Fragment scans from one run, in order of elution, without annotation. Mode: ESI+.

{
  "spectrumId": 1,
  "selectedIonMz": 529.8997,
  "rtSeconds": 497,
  "peak_list": [[115.1134,200],[173.1543,556],[200.8696,186],[215.1735,178],[231.1928,392],[249.0630,207],[280.1798,200],[291.2147,214],[338.2364,200],[342.3146,186],[365.1414,186],[521.3570,999],[521.8561,592],[522.3573,678],[522.8326,207],[522.8674,264],[524.9050,735],[526.3697,278]]
}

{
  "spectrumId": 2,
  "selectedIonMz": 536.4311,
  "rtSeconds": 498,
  "peak_list": [[117.0925,187],[173.1502,520],[231.1967,244],[233.1702,235],[284.8107,203],[425.3123,179],[510.8912,211],[514.3682,179],[524.9023,463],[525.4114,585],[525.9097,211],[532.8474,382],[533.3480,479],[533.4185,707],[533.8586,357],[533.9205,999],[534.3580,447],[534.4203,455]]
}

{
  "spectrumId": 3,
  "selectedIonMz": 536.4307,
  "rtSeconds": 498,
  "peak_list": [[115.1119,217],[135.1161,83],[173.1541,264],[234.1792,83],[337.1058,87],[359.7688,87],[510.9053,156],[524.9053,156],[525.4076,250],[525.9028,148],[526.4171,163],[532.8557,300],[533.3497,373],[533.4202,594],[533.8497,206],[533.9211,999],[534.3502,163],[534.4217,659]]
}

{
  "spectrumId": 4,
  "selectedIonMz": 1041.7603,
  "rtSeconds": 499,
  "peak_list": [[112.8969,884],[261.0655,807],[268.9234,845],[321.2410,730],[428.8871,922],[479.2267,769],[523.3103,999],[1025.7393,845]]
}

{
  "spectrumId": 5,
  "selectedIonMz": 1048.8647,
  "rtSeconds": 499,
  "peak_list": [[107.9727,935],[325.8937,644],[376.8768,613],[382.9531,742],[584.7447,613],[846.7393,613],[848.7132,677],[950.6511,484],[955.7009,773],[994.6483,709],[1020.2366,742],[1026.7394,580],[1044.7115,999],[1045.7368,806],[1046.6865,709]]
}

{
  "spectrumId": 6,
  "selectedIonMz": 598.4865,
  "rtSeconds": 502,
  "peak_list": [[157.1205,306],[215.1655,259],[233.1738,317],[261.7089,347],[269.7227,141],[290.7249,212],[293.1960,141],[319.7508,147],[323.8368,153],[357.7669,159],[385.7828,153],[568.3564,141],[589.9402,999],[590.4401,711],[592.4204,505],[592.9046,235],[595.9078,200],[596.9144,188]]
}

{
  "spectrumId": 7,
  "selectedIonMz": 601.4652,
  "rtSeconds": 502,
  "peak_list": [[157.1227,160],[215.1631,224],[233.1745,224],[290.7231,148],[291.2226,173],[371.2359,122],[429.2848,148],[540.4120,139],[589.8373,122],[589.9403,363],[590.4413,160],[590.9495,143],[592.4211,198],[592.9140,126],[598.4529,999],[598.9563,704],[599.4557,367],[599.9611,274]]
}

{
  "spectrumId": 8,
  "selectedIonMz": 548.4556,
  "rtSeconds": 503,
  "peak_list": [[115.1094,192],[173.1538,174],[231.1906,236],[233.1752,188],[241.2003,170],[243.1722,166],[269.7213,188],[272.1960,192],[289.2346,209],[298.7391,297],[328.2578,118],[330.2402,170],[510.8945,157],[539.9142,929],[540.4130,999],[540.9121,375],[542.3911,419],[542.8892,410]]
}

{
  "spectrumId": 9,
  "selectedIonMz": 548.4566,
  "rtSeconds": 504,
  "peak_list": [[115.1102,132],[117.0906,114],[157.1181,73],[173.1544,258],[231.1943,231],[232.1971,108],[233.1723,112],[269.7197,160],[298.7404,207],[327.7610,148],[328.7606,83],[356.7789,100],[539.9134,999],[540.4175,516],[540.9194,252],[542.3876,211],[542.8928,185],[543.3860,112]]
}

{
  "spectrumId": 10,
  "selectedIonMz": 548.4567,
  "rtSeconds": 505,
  "peak_list": [[115.1118,212],[117.0902,97],[173.1533,344],[175.1316,80],[231.1950,138],[233.1752,95],[241.1999,71],[243.1738,70],[269.7189,190],[272.1964,94],[298.7424,207],[299.2420,117],[327.7600,153],[539.9147,999],[540.4153,664],[540.9155,274],[542.3933,493],[542.8954,185]]
}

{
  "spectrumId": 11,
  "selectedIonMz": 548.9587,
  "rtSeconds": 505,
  "peak_list": [[115.1116,185],[117.0903,100],[173.1525,296],[175.1319,85],[231.1931,171],[233.1725,100],[269.7187,147],[270.2217,71],[289.2362,84],[298.7390,105],[327.7649,84],[359.2552,72],[539.9138,999],[540.4146,760],[540.9175,199],[541.4226,140],[542.3918,362],[542.8944,165]]
}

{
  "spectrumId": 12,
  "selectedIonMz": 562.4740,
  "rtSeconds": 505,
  "peak_list": [[132.9869,365],[173.1600,461],[254.0811,365],[260.1637,384],[284.8109,461],[380.8318,423],[408.8206,384],[424.3195,365],[528.2979,423],[539.9090,826],[551.1133,403],[553.9271,672],[554.4319,442],[554.9051,384],[558.8918,423],[559.3763,519],[559.8873,788],[560.8898,999]]
}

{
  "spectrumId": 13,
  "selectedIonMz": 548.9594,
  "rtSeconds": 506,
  "peak_list": [[115.1115,131],[117.0900,106],[173.1535,274],[175.1329,60],[231.1961,86],[233.1747,80],[269.7197,128],[289.2354,78],[298.7413,121],[299.2431,65],[327.7605,71],[539.9139,999],[540.4153,645],[540.9157,226],[541.4166,72],[542.3902,277],[542.8925,146],[543.3961,70]]
}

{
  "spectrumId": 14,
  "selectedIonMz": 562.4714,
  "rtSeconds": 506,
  "peak_list": [[116.1264,165],[117.0889,152],[139.9140,152],[173.1552,386],[207.1367,158],[231.1959,317],[233.1763,165],[239.1524,172],[269.7260,165],[310.1949,165],[312.7563,158],[407.3185,158],[550.8868,365],[553.9292,999],[554.4305,517],[558.8888,303],[559.4028,303],[559.8906,468]]
}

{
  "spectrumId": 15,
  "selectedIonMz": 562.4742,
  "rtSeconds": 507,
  "peak_list": [[173.1522,358],[270.2195,236],[309.7121,305],[539.9105,229],[540.4172,366],[550.3751,259],[550.8731,602],[551.3796,267],[553.9313,747],[554.4287,557],[554.9331,305],[555.4324,259],[558.8909,587],[559.3904,999],[559.8942,877],[560.3923,511],[560.8577,305],[560.8907,229]]
}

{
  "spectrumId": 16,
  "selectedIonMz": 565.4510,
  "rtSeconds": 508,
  "peak_list": [[173.1553,217],[270.2255,65],[341.7770,96],[444.3450,76],[539.9050,187],[540.4113,119],[540.9097,82],[553.9293,261],[554.4332,213],[554.9397,76],[561.8679,122],[562.3694,148],[562.4446,999],[562.8738,82],[562.9447,775],[563.3595,67],[563.4447,443],[563.9478,67]]
}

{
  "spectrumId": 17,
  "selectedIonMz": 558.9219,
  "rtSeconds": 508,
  "peak_list": [[115.1112,265],[117.0916,178],[173.1547,607],[233.1711,189],[280.1848,270],[309.2033,219],[338.2332,178],[338.7249,219],[367.2451,255],[501.3248,153],[539.9072,189],[550.3777,999],[550.8817,714],[551.3817,459],[551.8857,245],[553.9274,709],[554.4307,439],[555.3931,250]]
}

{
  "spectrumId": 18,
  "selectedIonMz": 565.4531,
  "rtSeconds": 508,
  "peak_list": [[117.0894,78],[173.1561,133],[175.1323,63],[231.1937,77],[301.2234,70],[539.9130,80],[540.4125,87],[540.9305,66],[542.3885,99],[553.9384,73],[554.4333,268],[554.9332,109],[561.8697,147],[562.3753,187],[562.4414,871],[562.9462,999],[563.4455,356],[563.9449,307]]
}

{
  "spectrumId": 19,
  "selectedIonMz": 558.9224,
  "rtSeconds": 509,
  "peak_list": [[115.1124,390],[173.1528,574],[231.1936,435],[251.1626,135],[280.1825,200],[309.2112,209],[309.6992,122],[338.2274,258],[367.2499,139],[405.3192,155],[445.2538,148],[550.3793,851],[550.8777,493],[551.3782,471],[551.8788,161],[553.9303,999],[554.4255,454],[555.3895,213]]
}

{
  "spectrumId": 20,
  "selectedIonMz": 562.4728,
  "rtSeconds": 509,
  "peak_list": [[115.1104,266],[117.0904,221],[173.1534,401],[233.1708,233],[251.1644,172],[289.2356,217],[347.2789,266],[539.9146,209],[540.9084,180],[550.3796,229],[550.8785,311],[551.3832,278],[553.9291,999],[554.4241,397],[558.8913,372],[559.3869,676],[559.8923,761],[560.3928,438]]
}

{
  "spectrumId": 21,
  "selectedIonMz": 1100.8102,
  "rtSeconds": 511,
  "peak_list": [[225.1109,908],[304.0486,954],[323.2930,954],[413.8808,863],[436.2346,863],[479.7836,954],[831.6606,908],[925.3280,908],[992.5545,999],[1017.5198,908]]
}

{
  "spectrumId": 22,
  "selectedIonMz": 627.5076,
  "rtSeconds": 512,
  "peak_list": [[115.0789,259],[157.1208,875],[320.7456,345],[322.2178,296],[443.3139,296],[447.3022,358],[485.3519,284],[517.3416,308],[546.3577,271],[546.8736,271],[553.3785,999],[553.8833,407],[554.8893,284],[618.9597,765],[619.4624,555],[621.9401,296],[625.1344,432],[625.9300,271]]
}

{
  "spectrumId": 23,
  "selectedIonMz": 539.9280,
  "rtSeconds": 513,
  "peak_list": [[115.1115,350],[117.0911,211],[173.1531,999],[174.1561,112],[175.1330,195],[185.1359,115],[214.1548,179],[231.1945,322],[233.1745,271],[243.1765,246],[251.1870,93],[269.7193,368],[270.2216,104],[272.1964,199],[289.2367,164],[298.7390,273],[301.2180,87],[327.7621,127]]
}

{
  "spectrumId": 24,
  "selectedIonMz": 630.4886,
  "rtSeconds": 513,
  "peak_list": [[99.0831,143],[117.1032,143],[157.1216,681],[215.1621,159],[333.2127,148],[371.2418,148],[406.8046,148],[483.3828,143],[505.3783,187],[553.8901,198],[618.9625,203],[619.4669,335],[619.9526,269],[621.4421,187],[627.4752,950],[627.9764,999],[628.4728,851],[628.9714,335]]
}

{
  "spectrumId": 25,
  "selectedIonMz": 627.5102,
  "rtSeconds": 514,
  "peak_list": [[115.0775,238],[117.0869,286],[157.1234,876],[193.1485,247],[215.1569,352],[233.1711,438],[293.2033,228],[335.1828,247],[429.2804,257],[469.3070,304],[553.3732,485],[618.9572,885],[619.4587,999],[619.9647,381],[621.4352,504],[621.9398,286],[624.9446,295],[625.4252,381]]
}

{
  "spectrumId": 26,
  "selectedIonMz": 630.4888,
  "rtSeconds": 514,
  "peak_list": [[157.1210,356],[233.1721,116],[262.2037,149],[290.7296,91],[389.2827,94],[545.3637,98],[553.3854,138],[572.8964,91],[618.9600,189],[619.4554,338],[619.9574,123],[620.4626,156],[621.4403,185],[621.9338,211],[627.4752,621],[627.9713,999],[628.4793,400],[628.9769,203]]
}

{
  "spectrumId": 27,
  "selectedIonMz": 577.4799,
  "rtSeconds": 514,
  "peak_list": [[117.0913,233],[157.1215,114],[159.1340,119],[173.1530,419],[173.9897,114],[232.2026,166],[241.1969,135],[252.1924,119],[299.2408,135],[422.8515,119],[539.9358,124],[568.9355,999],[569.4350,750],[569.9457,186],[570.4420,171],[570.9612,124],[571.4136,202],[572.5728,119]]
}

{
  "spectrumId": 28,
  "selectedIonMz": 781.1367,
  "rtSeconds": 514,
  "peak_list": [[115.1102,653],[117.0952,958],[231.1956,999],[233.1741,673],[234.1699,448],[309.2395,490],[311.2231,408],[338.1010,448],[365.1319,408],[424.9391,448],[455.3542,448],[486.3468,428],[553.3820,510],[554.2912,408],[585.8120,490],[693.8751,469],[772.5645,612],[777.5546,693]]
}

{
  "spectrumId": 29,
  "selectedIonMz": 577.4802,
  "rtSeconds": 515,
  "peak_list": [[115.1109,79],[117.0904,147],[173.1528,278],[231.1961,131],[233.1763,77],[250.2081,72],[269.7195,169],[272.1975,70],[291.2116,79],[298.7344,109],[299.2477,70],[347.2746,82],[371.2397,75],[568.9337,999],[569.4356,606],[569.9434,75],[571.4070,156],[571.9172,120]]
}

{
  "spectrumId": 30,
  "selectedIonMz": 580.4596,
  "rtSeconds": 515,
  "peak_list": [[115.1122,220],[117.0914,324],[157.1216,117],[173.1544,286],[231.1947,152],[241.1958,261],[272.1944,112],[568.9363,415],[569.4374,432],[569.9380,372],[570.4425,149],[571.4103,309],[571.9117,278],[572.4141,166],[577.4485,767],[577.9501,999],[578.4467,521],[578.9464,241]]
}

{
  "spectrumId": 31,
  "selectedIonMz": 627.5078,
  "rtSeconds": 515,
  "peak_list": [[115.0747,255],[117.0925,216],[133.0900,216],[157.1197,402],[175.1295,206],[217.0528,235],[254.0144,235],[262.2071,255],[315.1754,225],[319.7438,255],[376.2209,225],[460.8139,216],[465.3489,225],[487.3253,216],[582.4056,216],[618.9557,999],[619.4636,363],[624.4442,294]]
}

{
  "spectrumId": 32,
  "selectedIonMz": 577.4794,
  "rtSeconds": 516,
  "peak_list": [[115.1108,158],[117.0900,185],[173.1546,486],[175.1339,100],[231.1949,125],[233.1746,120],[269.7198,191],[289.2353,69],[298.7402,163],[301.2125,83],[327.7593,114],[356.7815,111],[568.9326,999],[569.4354,596],[569.9401,253],[570.4396,160],[571.4115,282],[571.9084,144]]
}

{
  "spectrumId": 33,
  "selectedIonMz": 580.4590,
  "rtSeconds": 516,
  "peak_list": [[115.1097,107],[117.0906,130],[173.1535,319],[231.1953,164],[269.7208,99],[298.7391,98],[299.2431,93],[327.7603,128],[568.9349,367],[569.4351,415],[569.9359,148],[570.4377,122],[571.4114,217],[571.9106,211],[577.4451,775],[577.9495,999],[578.4477,650],[578.9498,205]]
}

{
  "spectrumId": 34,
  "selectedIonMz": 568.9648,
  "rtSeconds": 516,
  "peak_list": [[115.1103,472],[117.0904,288],[173.1538,999],[174.1559,189],[175.1328,303],[212.1772,239],[231.1957,472],[232.1997,199],[233.1755,378],[243.1726,224],[269.7184,298],[270.2195,179],[298.7393,199],[301.2151,328],[327.7613,298],[356.7888,234],[405.3199,174],[463.3704,189]]
}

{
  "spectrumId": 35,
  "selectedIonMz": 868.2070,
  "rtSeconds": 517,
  "peak_list": [[115.1110,571],[173.1522,971],[174.1409,657],[175.1314,999],[191.1670,628],[214.1534,685],[231.1948,856],[233.1744,885],[289.2839,599],[295.2421,714],[366.1472,685],[529.4361,628],[611.9084,599],[618.4026,599],[625.7116,599],[797.6043,599],[859.6370,599],[866.6384,599]]
}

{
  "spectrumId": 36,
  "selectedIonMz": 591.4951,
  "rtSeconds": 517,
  "peak_list": [[107.9687,687],[117.0904,655],[231.1927,374],[337.1024,468],[539.9133,374],[568.9385,624],[569.4269,531],[571.3990,390],[580.3925,577],[582.9507,671],[583.4512,655],[583.9468,515],[587.9114,999],[588.0942,374],[588.4023,702],[588.9203,500],[589.4122,437],[589.9100,421]]
}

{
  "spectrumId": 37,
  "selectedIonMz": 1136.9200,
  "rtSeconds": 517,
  "peak_list": [[115.1124,952],[116.1179,557],[117.0883,441],[173.1512,999],[231.1921,766],[233.1774,604],[254.8803,465],[289.2365,302],[756.2565,488],[800.4822,441],[841.1486,465],[1119.8312,673],[1121.8696,325]]
}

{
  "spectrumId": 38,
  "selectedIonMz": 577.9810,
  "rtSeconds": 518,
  "peak_list": [[115.1114,165],[117.0902,165],[173.1529,347],[175.1324,75],[231.1957,173],[233.1743,101],[243.1773,82],[269.7191,117],[272.1981,63],[289.2362,93],[298.7402,107],[327.7615,73],[568.9341,999],[569.4352,610],[569.9384,272],[570.4366,70],[571.4122,213],[571.9133,159]]
}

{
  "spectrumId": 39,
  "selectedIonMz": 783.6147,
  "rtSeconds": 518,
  "peak_list": [[115.1124,63],[117.0888,164],[173.1540,164],[186.1264,36],[271.1876,36],[282.9584,37],[298.7473,100],[371.2399,53],[407.3027,41],[446.3157,40],[509.8135,37],[678.4658,34],[772.0856,41],[772.5837,64],[780.5883,603],[781.0924,999],[781.5969,546],[782.0977,117]]
}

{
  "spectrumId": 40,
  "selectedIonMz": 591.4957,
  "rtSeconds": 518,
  "peak_list": [[115.1126,267],[117.0895,247],[173.1538,481],[174.1575,146],[231.1883,226],[309.2281,146],[568.9335,176],[569.4339,456],[579.9009,263],[580.3958,155],[580.8958,163],[582.9506,848],[583.4534,610],[583.9545,171],[587.9088,476],[588.4116,999],[588.9112,514],[589.4125,217]]
}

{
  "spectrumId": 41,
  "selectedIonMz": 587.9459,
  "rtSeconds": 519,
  "peak_list": [[115.1135,420],[173.1555,430],[289.2386,317],[330.2368,252],[503.2878,261],[521.4097,261],[568.9372,364],[578.7797,280],[578.9041,280],[579.3969,840],[579.8987,905],[580.4071,327],[580.7405,261],[580.7692,392],[582.9483,999],[583.4539,962],[584.4023,401],[586.4366,523]]
}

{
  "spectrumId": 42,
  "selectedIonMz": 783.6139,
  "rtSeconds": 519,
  "peak_list": [[115.1119,111],[117.0910,50],[173.1558,92],[175.1315,63],[231.1957,90],[233.1738,58],[311.2223,54],[371.2352,38],[485.3478,41],[559.3823,36],[599.8947,36],[772.0814,49],[772.5853,46],[773.5718,38],[780.5931,999],[781.0948,802],[781.5935,484],[782.0985,256]]
}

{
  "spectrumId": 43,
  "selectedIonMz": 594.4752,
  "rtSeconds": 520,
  "peak_list": [[115.1086,83],[117.0906,52],[173.1526,121],[233.1734,47],[342.2794,59],[568.9384,65],[569.9348,60],[571.4084,63],[582.9508,137],[583.4541,230],[583.9553,141],[584.4512,53],[590.8945,56],[591.4623,941],[591.8928,52],[591.9643,999],[592.4665,365],[592.9694,196]]
}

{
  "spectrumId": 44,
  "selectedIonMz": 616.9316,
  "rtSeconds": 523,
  "peak_list": [[199.1461,87],[203.0849,116],[269.7096,87],[334.1136,90],[478.2303,83],[534.8846,94],[568.9269,206],[582.4028,999],[582.9028,691],[583.4055,250],[583.9026,138],[584.4073,116],[589.1420,109],[597.3961,181],[613.4587,112],[613.5422,87],[614.9167,90],[614.9760,87]]
}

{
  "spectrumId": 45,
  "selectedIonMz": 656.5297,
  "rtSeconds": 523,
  "peak_list": [[157.1209,522],[175.1337,284],[182.8909,284],[345.9252,272],[452.8378,307],[515.2548,261],[582.4023,999],[582.9050,681],[583.4244,488],[585.3648,272],[590.3881,261],[607.8919,284],[624.8912,465],[632.7034,284],[647.9775,341],[648.9881,341],[653.9554,443],[654.9643,590]]
}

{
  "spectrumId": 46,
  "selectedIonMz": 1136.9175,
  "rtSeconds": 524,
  "peak_list": [[115.0769,150],[115.1104,386],[117.0910,559],[159.1457,212],[173.1527,999],[175.1316,394],[177.0607,157],[231.1956,472],[232.1998,165],[236.9836,165],[309.2292,291],[347.2781,252],[502.0902,165],[581.4286,165],[582.4009,260],[583.3945,157],[755.3107,181],[1120.8320,260]]
}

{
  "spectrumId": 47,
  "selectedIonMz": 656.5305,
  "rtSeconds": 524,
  "peak_list": [[101.0989,260],[117.0913,239],[141.1136,250],[157.1207,728],[159.1326,375],[233.1742,281],[290.7229,239],[406.8010,291],[582.3992,999],[582.9106,572],[626.4480,250],[627.3888,281],[647.9864,385],[648.4768,395],[648.9901,489],[649.0508,270],[653.8489,260],[653.9637,333]]
}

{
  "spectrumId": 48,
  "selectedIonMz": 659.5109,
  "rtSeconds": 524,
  "peak_list": [[157.1196,516],[159.1316,129],[215.1623,264],[235.1813,146],[322.2217,140],[326.2240,135],[487.3210,180],[571.8836,140],[582.3964,174],[582.8804,129],[647.9791,292],[648.4901,303],[651.4482,185],[656.4363,202],[656.4932,965],[656.9958,999],[657.4957,769],[657.9923,286]]
}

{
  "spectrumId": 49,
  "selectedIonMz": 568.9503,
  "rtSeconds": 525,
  "peak_list": [[115.1118,432],[117.0911,291],[173.1534,999],[174.1567,152],[175.1320,210],[214.1553,220],[231.1960,452],[233.1746,239],[243.1762,163],[269.7174,389],[270.2206,155],[272.1956,154],[289.2381,306],[298.7392,357],[301.2162,109],[327.7621,196],[356.7805,111],[405.3181,113]]
}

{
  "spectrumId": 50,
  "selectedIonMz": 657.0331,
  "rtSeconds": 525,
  "peak_list": [[117.0898,370],[157.1225,425],[175.1390,361],[216.1722,259],[233.1794,361],[235.1539,241],[289.2029,250],[299.7343,259],[373.2768,241],[582.4000,999],[582.9067,500],[583.4090,268],[647.9760,749],[648.4771,953],[648.9776,342],[649.5001,305],[650.9658,314],[654.4655,620]]
}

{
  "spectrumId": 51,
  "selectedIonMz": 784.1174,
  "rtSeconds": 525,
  "peak_list": [[115.1112,117],[117.0917,76],[173.1526,133],[174.1552,39],[175.1310,44],[231.1952,86],[233.1775,30],[289.2318,45],[291.2231,30],[298.7430,30],[427.3000,38],[772.5770,35],[773.5768,33],[780.5929,583],[781.0956,999],[781.5963,651],[782.0948,145],[782.5969,60]]
}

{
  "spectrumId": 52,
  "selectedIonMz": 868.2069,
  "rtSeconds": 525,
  "peak_list": [[115.0754,480],[115.1124,421],[117.0910,999],[173.1534,931],[175.1287,441],[231.1941,529],[232.1977,284],[233.1763,304],[289.2324,314],[291.2147,333],[307.2606,216],[349.2617,225],[362.7617,245],[429.2837,411],[704.7430,265],[711.2446,235],[789.0536,225],[849.6030,225]]
}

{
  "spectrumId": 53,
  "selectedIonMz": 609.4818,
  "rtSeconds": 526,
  "peak_list": [[115.1083,108],[117.0896,85],[157.1216,96],[173.1544,191],[298.7416,103],[390.8604,65],[590.3784,67],[597.9575,214],[598.4575,245],[598.9611,204],[599.4519,75],[600.4352,147],[600.9320,181],[601.4356,90],[606.4672,712],[606.9689,999],[607.4693,715],[607.9692,284]]
}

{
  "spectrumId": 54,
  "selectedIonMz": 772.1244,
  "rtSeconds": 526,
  "peak_list": [[115.1103,999],[117.0913,462],[173.1524,859],[175.1350,215],[231.1935,677],[232.1967,264],[233.1758,305],[251.1833,240],[267.1657,240],[269.7165,347],[289.2331,355],[298.7422,520],[327.7589,380],[349.2600,322],[356.7872,388],[366.2842,404],[371.2321,272],[388.2812,281]]
}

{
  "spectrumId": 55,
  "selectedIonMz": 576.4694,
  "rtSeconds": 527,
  "peak_list": [[115.1106,194],[117.0905,105],[173.1537,406],[174.1578,60],[175.1333,91],[231.1953,130],[233.1737,98],[269.7200,167],[289.2375,62],[298.7401,93],[356.7826,57],[405.3198,57],[568.9344,999],[569.4371,997],[569.9374,185],[570.4422,78],[571.4127,231],[571.9139,130]]
}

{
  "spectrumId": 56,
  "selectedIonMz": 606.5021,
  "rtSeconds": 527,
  "peak_list": [[115.1119,302],[117.0911,237],[173.1536,359],[231.1941,255],[232.1950,111],[233.1729,215],[269.7201,265],[289.2409,104],[298.7390,168],[301.2137,101],[327.7636,119],[328.2597,111],[597.9559,999],[598.4576,650],[598.9622,366],[599.4573,138],[600.4352,267],[600.9320,163]]
}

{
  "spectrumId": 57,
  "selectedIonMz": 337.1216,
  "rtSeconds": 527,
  "peak_list": [[151.0923,999],[300.1611,703],[303.3661,777],[335.1865,888]]
}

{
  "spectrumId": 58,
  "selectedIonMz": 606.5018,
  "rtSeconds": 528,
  "peak_list": [[115.1115,227],[117.0898,207],[173.1529,343],[175.1319,85],[231.1945,196],[233.1746,90],[269.7197,279],[270.2174,82],[298.7397,150],[299.2402,131],[328.7571,83],[356.7794,92],[597.9557,999],[598.4569,622],[598.9577,310],[599.4605,158],[600.4318,168],[600.9356,153]]
}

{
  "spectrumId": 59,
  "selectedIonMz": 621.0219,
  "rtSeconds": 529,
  "peak_list": [[115.0769,333],[173.1551,682],[175.1296,333],[251.1834,428],[312.7600,476],[337.1125,508],[362.2622,396],[365.1247,428],[405.3149,492],[553.9596,365],[582.9080,396],[598.4444,365],[611.9797,745],[612.4684,428],[617.4244,523],[618.3961,539],[619.1223,650],[619.4134,999]]
}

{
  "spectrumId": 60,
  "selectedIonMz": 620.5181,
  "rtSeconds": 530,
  "peak_list": [[115.1112,200],[117.0926,191],[173.1534,540],[231.1938,142],[289.2331,114],[405.3151,117],[597.9523,148],[598.4579,277],[609.4144,105],[611.9720,450],[612.4714,829],[612.9779,154],[616.9317,438],[617.4321,999],[617.8011,148],[617.9323,654],[618.4373,262],[618.9398,176]]
}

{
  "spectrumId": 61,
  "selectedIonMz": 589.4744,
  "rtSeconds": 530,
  "peak_list": [[115.1116,339],[117.0907,251],[118.0949,90],[173.1201,88],[173.1532,999],[174.1584,121],[175.1331,525],[231.1960,337],[233.1746,400],[289.2404,123],[291.2155,353],[347.2712,100],[349.2571,186],[407.3002,172],[465.3423,178],[523.3818,123],[581.4277,90],[582.4285,112]]
}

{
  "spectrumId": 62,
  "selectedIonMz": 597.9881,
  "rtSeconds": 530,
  "peak_list": [[115.1115,374],[117.0909,276],[173.1534,999],[174.1573,114],[175.1334,144],[214.1547,125],[231.1952,381],[233.1741,212],[243.1747,103],[269.7198,284],[270.2201,160],[272.1966,198],[289.2372,199],[298.7392,305],[327.7611,188],[347.2784,145],[356.7826,108],[405.3192,107]]
}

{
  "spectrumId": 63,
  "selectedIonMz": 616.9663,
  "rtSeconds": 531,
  "peak_list": [[115.1124,539],[117.0887,504],[173.1543,799],[175.1308,504],[231.1960,478],[249.0664,295],[481.3839,252],[597.9556,999],[598.4507,304],[608.4202,574],[608.9249,582],[609.4197,608],[609.9264,434],[611.9706,886],[612.4749,408],[613.4247,400],[613.9218,321],[614.4790,278]]
}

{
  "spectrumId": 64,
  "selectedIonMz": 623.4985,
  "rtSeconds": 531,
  "peak_list": [[115.1113,69],[117.0910,48],[159.1368,26],[173.1537,101],[231.1956,61],[289.2371,31],[291.2174,24],[347.2833,24],[597.9571,40],[611.9755,96],[612.4705,49],[612.9739,29],[619.9054,53],[620.4110,66],[620.4843,937],[620.9863,999],[621.4863,539],[621.9891,133]]
}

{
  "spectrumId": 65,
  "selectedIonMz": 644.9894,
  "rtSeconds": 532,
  "peak_list": [[115.1109,104],[173.1540,111],[233.1712,104],[289.2536,72],[597.9531,75],[611.4241,999],[611.9258,478],[612.4298,172],[612.9258,137],[619.4218,75],[631.7839,75],[637.1523,78],[640.9117,81],[641.0760,75],[641.3899,111],[642.4759,250],[642.9849,146],[643.1534,81]]
}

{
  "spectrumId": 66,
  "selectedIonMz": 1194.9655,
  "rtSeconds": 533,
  "peak_list": [[115.1097,727],[117.0919,854],[145.0231,454],[173.1548,999],[174.1549,400],[231.1925,309],[277.9355,291],[289.2346,400],[348.2814,363],[551.3190,363],[611.9308,454],[612.9324,345],[906.7299,381],[1035.8038,345],[1091.2412,400],[1178.8542,272],[1178.9070,545],[1183.2588,254]]
}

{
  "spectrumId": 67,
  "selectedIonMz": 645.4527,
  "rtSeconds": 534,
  "peak_list": [[173.1491,106],[233.1751,95],[244.8528,70],[281.9363,67],[468.3051,70],[568.3431,78],[611.1473,64],[611.4244,999],[611.7914,64],[611.9246,898],[612.4258,406],[612.9243,134],[616.3979,64],[626.4233,73],[634.4539,67],[636.4407,67],[642.4871,145],[642.9677,109]]
}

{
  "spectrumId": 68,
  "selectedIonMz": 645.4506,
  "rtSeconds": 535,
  "peak_list": [[158.9662,72],[175.1296,66],[218.0852,78],[236.9837,66],[271.2401,96],[355.8465,72],[367.2325,81],[611.4233,999],[611.6727,69],[611.9291,852],[612.4240,600],[625.9155,90],[626.4080,96],[626.9360,84],[634.0098,96],[642.4870,87],[642.8561,72],[643.9252,81]]
}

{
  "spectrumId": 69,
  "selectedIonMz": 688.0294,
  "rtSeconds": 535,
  "peak_list": [[117.0893,105],[157.1223,236],[158.1226,105],[215.1680,122],[260.9468,110],[429.2972,101],[608.9536,105],[611.4215,400],[611.9235,316],[612.4210,240],[619.8970,105],[626.9111,105],[676.9821,118],[685.4408,266],[685.5173,999],[686.0224,451],[686.4468,160],[686.5117,375]]
}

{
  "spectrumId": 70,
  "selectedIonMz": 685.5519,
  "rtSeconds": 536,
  "peak_list": [[99.0781,214],[115.0769,248],[157.1234,434],[385.8024,179],[430.3170,200],[611.4212,999],[611.9274,861],[612.4276,489],[636.3144,193],[677.0062,303],[681.8774,186],[682.0124,276],[682.3839,241],[682.9006,193],[682.9753,296],[683.3798,220],[683.4792,461],[683.9767,227]]
}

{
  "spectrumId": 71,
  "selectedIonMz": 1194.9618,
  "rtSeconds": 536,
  "peak_list": [[173.1487,955],[262.0269,825],[289.2502,912],[290.2384,825],[313.0553,869],[357.1264,825],[409.8221,999],[437.8642,825],[582.9000,955],[611.4230,999],[611.9166,869],[824.4183,825],[837.1802,825]]
}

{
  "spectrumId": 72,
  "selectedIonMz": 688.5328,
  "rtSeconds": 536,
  "peak_list": [[137.1039,76],[157.1217,111],[233.1764,92],[293.7018,79],[320.2369,92],[349.2614,98],[608.9760,76],[609.9429,76],[611.4240,571],[611.9245,311],[612.4234,76],[679.4915,101],[685.4321,146],[685.5147,999],[686.0142,714],[686.4451,130],[686.5125,460],[687.0203,247]]
}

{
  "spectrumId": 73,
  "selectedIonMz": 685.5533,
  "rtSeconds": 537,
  "peak_list": [[115.1110,252],[157.1207,389],[173.1539,252],[319.7638,273],[361.0029,231],[385.2500,284],[496.2622,337],[611.4187,999],[611.9147,515],[612.4304,242],[662.3686,252],[665.4445,326],[677.0266,252],[677.4979,284],[682.8328,273],[682.9860,357],[683.3940,421],[683.4799,389]]
}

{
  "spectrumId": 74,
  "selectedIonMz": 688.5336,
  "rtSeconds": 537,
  "peak_list": [[117.0880,97],[157.1221,161],[215.1644,148],[233.1775,174],[235.1599,97],[611.4194,237],[611.9259,178],[612.4235,144],[677.4960,233],[678.0065,152],[680.4814,161],[685.4235,152],[685.5168,999],[686.0175,847],[686.1185,106],[686.4329,203],[686.5182,449],[687.0214,241]]
}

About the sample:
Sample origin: Homo sapiens
MS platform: maXis
Study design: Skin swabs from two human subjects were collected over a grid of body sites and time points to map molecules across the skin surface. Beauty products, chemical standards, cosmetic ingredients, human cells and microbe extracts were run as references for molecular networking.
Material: skin swab
Data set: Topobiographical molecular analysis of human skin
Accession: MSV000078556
